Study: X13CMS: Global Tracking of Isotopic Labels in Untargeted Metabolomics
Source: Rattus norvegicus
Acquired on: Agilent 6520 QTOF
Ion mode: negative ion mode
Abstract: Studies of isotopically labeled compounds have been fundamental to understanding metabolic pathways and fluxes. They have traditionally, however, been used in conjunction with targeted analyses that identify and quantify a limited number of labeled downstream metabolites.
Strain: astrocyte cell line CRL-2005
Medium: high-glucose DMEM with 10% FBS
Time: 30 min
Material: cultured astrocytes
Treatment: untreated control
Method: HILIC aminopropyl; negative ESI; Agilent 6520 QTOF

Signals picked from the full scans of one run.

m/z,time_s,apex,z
255.231,700,7.8e4,-
94.981,704,4.1e4,-
283.112,705,1.5e4,-
316.145,707,3.9e4,-
256.235,707,1.5e4,-
283.262,712,3.8e4,-
285.099,714,1.7e4,-
59.015,718,3.7e5,-
155.001,721,4.7e4,-
188.021,724,1.4e4,-
141.016,728,1.9e4,1
310.125,743,2.1e4,-
112.985,751,1.7e4,-
179.055,755,2.3e5,-
180.058,771,1.7e4,-
80.917,773,1.7e4,-
78.919,773,1.6e4,-
240.079,774,3.3e4,1
239.076,778,3.6e5,-
88.040,820,9.6e4,-
168.035,824,4.1e4,-
299.103,825,1.4e4,-
130.063,826,1.7e5,-
355.065,827,1.8e4,-
166.038,830,1.2e5,-
216.035,831,6.5e4,-
297.107,832,3.7e4,-
192.065,833,4.4e4,-
215.032,834,9.6e5,-
217.029,837,3.1e5,1
114.055,837,3.8e4,-
377.083,838,4.7e4,1
418.109,842,1.4e4,-
176.041,846,1.6e4,-
174.045,847,2.1e4,-
389.123,847,1.9e4,1
34.970,848,6.1e4,-
343.087,848,3.3e4,1
96.970,849,1.9e4,-
247.039,850,5.2e4,1
448.303,850,1.6e4,1
221.052,851,2.3e5,-
223.049,851,7.4e4,-
178.050,851,5.7e4,-
36.967,851,2.7e4,-
261.055,851,2.1e4,1
386.713,863,2.3e4,-
446.668,864,2.5e4,-
506.624,864,1.5e4,-
562.585,865,3.3e4,1
324.761,865,1.9e4,-
330.752,865,1.3e4,-
444.671,866,3.8e4,-
384.716,866,2.5e4,-
150.886,867,6.7e4,-
210.841,867,4.6e4,-
326.758,867,3.7e4,-
500.632,867,3.3e4,-
388.710,867,1.3e4,-
92.928,868,6.0e5,-
94.925,868,3.9e5,-
152.883,868,6.4e4,-
96.922,868,6.1e4,-
208.844,868,3.4e4,-
132.012,868,3.3e4,1
504.626,868,3.2e4,1
442.674,868,3.2e4,-
328.755,868,3.1e4,-
558.591,868,2.4e4,1
212.838,868,2.2e4,-
154.880,868,2.2e4,-
564.582,868,1.7e4,-
590.565,868,1.4e4,-
268.800,869,1.3e5,-
270.796,869,7.9e4,-
266.802,869,7.6e4,-
502.629,869,4.5e4,-
560.588,869,4.0e4,1
272.793,869,2.6e4,-
620.543,869,2.0e4,1
618.546,869,2.0e4,-
678.501,869,1.7e4,1
440.677,869,1.4e4,-
794.419,870,2.9e4,1
792.423,870,2.2e4,-
798.413,870,1.5e4,-
676.505,870,1.4e4,-
619.544,870,1.4e4,-
736.460,870,1.3e4,1
648.524,870,1.2e4,-
273.125,871,1.4e4,2
292.844,873,3.1e4,-
290.847,873,2.4e4,-
102.957,873,2.4e4,-
146.982,873,1.9e4,-
232.888,873,1.7e4,-
234.885,873,1.6e4,-
294.841,873,1.4e4,-
372.849,873,1.3e4,-
89.024,874,7.3e4,1
374.847,874,1.6e4,-
314.891,875,3.2e4,-
316.888,875,3.1e4,-
185.075,875,2.5e4,-
239.076,875,2.4e4,1
179.055,875,2.1e4,-
171.026,876,3.4e4,-
396.893,876,2.2e4,-
398.890,876,2.1e4,-
478.895,876,1.5e4,-
127.001,877,3.9e4,-
256.933,877,3.2e4,1
480.893,877,1.6e4,-
560.898,877,1.6e4,-
562.895,878,1.6e4,1
116.972,879,3.9e5,1
338.935,879,5.2e4,1
420.937,879,4.4e4,1
642.900,879,1.5e4,1
724.903,879,1.3e4,1
198.974,880,4.6e4,-
502.940,880,3.4e4,1
200.972,880,1.5e4,-
280.977,881,1.0e5,-
584.942,881,3.5e4,1
362.979,882,1.3e5,-
444.982,882,1.1e5,1
282.974,882,3.4e4,1
666.944,882,2.8e4,1
291.006,884,1.7e4,-
373.008,885,2.0e4,1
455.010,885,1.8e4,1
537.012,885,1.8e4,1
619.015,885,1.4e4,1
608.986,888,7.5e4,-
610.985,890,2.6e4,-
690.989,892,6.7e4,1
772.990,892,3.9e4,-
59.015,900,4.0e5,1
692.987,900,2.4e4,1
936.993,901,2.6e4,-
774.989,902,1.4e4,-
855.992,903,1.3e4,-
1100.996,906,1.5e4,-
854.992,907,3.3e4,-
1018.994,910,2.0e4,-
867.010,910,1.3e4,-
387.024,915,5.6e5,-
223.019,916,3.0e5,1
879.036,916,5.6e4,-
798.037,918,2.1e4,-
990.018,918,1.2e4,-
1043.036,919,2.2e4,-
937.993,920,1.3e4,-
797.035,921,8.7e4,-
388.027,921,6.1e4,1
880.037,921,1.5e4,1
552.032,922,7.1e4,-
716.036,922,5.5e4,-
949.012,923,1.3e4,-
1125.034,923,1.3e4,-
305.022,924,5.2e5,1
469.027,924,4.9e5,-
141.016,926,1.7e6,-
551.029,926,4.7e5,-
715.033,926,2.7e5,-
908.018,926,1.4e4,1
633.031,929,3.4e5,1
961.037,929,3.5e4,1
717.037,931,1.7e4,-
470.029,931,6.5e4,-
553.033,932,1.9e4,1
471.031,934,1.7e4,-
635.036,938,1.7e4,1
142.020,941,7.7e4,-
143.021,947,1.7e4,-
744.051,990,1.6e4,-
580.054,991,1.6e4,-
170.042,992,2.9e4,-
88.040,992,2.6e4,-
334.048,992,1.4e4,-
416.050,993,1.7e4,-
662.056,993,1.6e4,-
498.052,995,1.6e4,-
366.052,1010,1.2e4,-
262.068,1013,3.1e4,-
448.053,1014,1.6e4,-
694.056,1014,1.5e4,1
530.053,1015,1.5e4,-
612.055,1015,1.5e4,-
180.065,1016,9.1e4,-
344.071,1017,1.3e4,-
353.147,1019,1.2e4,-
206.009,1036,2.3e4,-
124.007,1038,5.8e4,1
830.948,1060,1.7e4,1
527.988,1064,1.3e4,-
666.944,1065,2.7e4,-
528.982,1066,3.2e4,1
609.990,1066,1.3e4,-
